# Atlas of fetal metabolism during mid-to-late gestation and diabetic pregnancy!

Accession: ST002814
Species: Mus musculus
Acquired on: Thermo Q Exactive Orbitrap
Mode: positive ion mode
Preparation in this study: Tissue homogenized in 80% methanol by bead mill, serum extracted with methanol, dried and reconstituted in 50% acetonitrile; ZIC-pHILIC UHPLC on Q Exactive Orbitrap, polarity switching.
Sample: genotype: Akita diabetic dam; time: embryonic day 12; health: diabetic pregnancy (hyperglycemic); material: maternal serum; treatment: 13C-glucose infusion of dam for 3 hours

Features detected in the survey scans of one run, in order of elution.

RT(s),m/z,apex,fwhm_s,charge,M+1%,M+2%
1361,257.152,5.1e4,146,-,-,-
1361,212.177,4.8e4,24,-,-,-
1361,318.937,2.4e4,53,-,-,-
1361,212.032,2.3e4,127,-,-,-
1361,126.052,2.0e4,100,-,-,-
1361,202.068,1.9e4,107,-,-,-
1361,234.917,1.9e4,44,-,-,-
1361,166.974,1.9e4,106,-,-,-
1361,296.917,1.1e4,37,-,-,-
1361,220.924,9.6e3,134,-,-,-
1361,126.055,7.8e3,159,-,-,-
1361,274.935,7.5e3,94,-,-,-
1361,127.075,7.3e3,348,-,-,-
1364,290.268,8.7e4,47,1,19,-
1364,432.236,7.5e4,50,-,-,-
1364,278.210,6.5e4,50,1,19,-
1364,256.058,5.8e4,103,-,-,-
1364,415.210,4.2e4,50,1,30,-
1364,452.879,3.5e4,103,-,-,-
1364,295.237,3.4e4,43,-,-,-
1364,284.195,2.8e4,163,-,-,-
1364,258.242,2.4e4,47,-,-,-
1364,164.929,1.9e4,125,-,-,-
1364,332.278,1.9e4,47,-,-,-
1364,200.164,1.7e4,61,-,-,-
1364,244.226,1.7e4,50,-,-,-
1364,212.115,1.6e4,43,-,-,-
1364,296.050,1.6e4,30,-,-,-
1364,318.299,1.6e4,43,-,-,-
1364,315.252,1.5e4,47,-,-,-
1364,267.205,1.4e4,43,-,-,-
1364,330.216,1.3e4,50,-,-,-
1364,262.237,1.2e4,43,-,-,-
1364,340.040,1.2e4,37,-,-,-
1364,257.221,1.2e4,50,-,-,-
1364,423.247,1.2e4,50,-,-,-
1364,203.052,1.1e4,64,-,-,-
1364,212.078,1.0e4,74,-,-,-
1364,140.959,1.0e4,57,-,-,-
1364,218.935,9.7e3,50,-,-,-
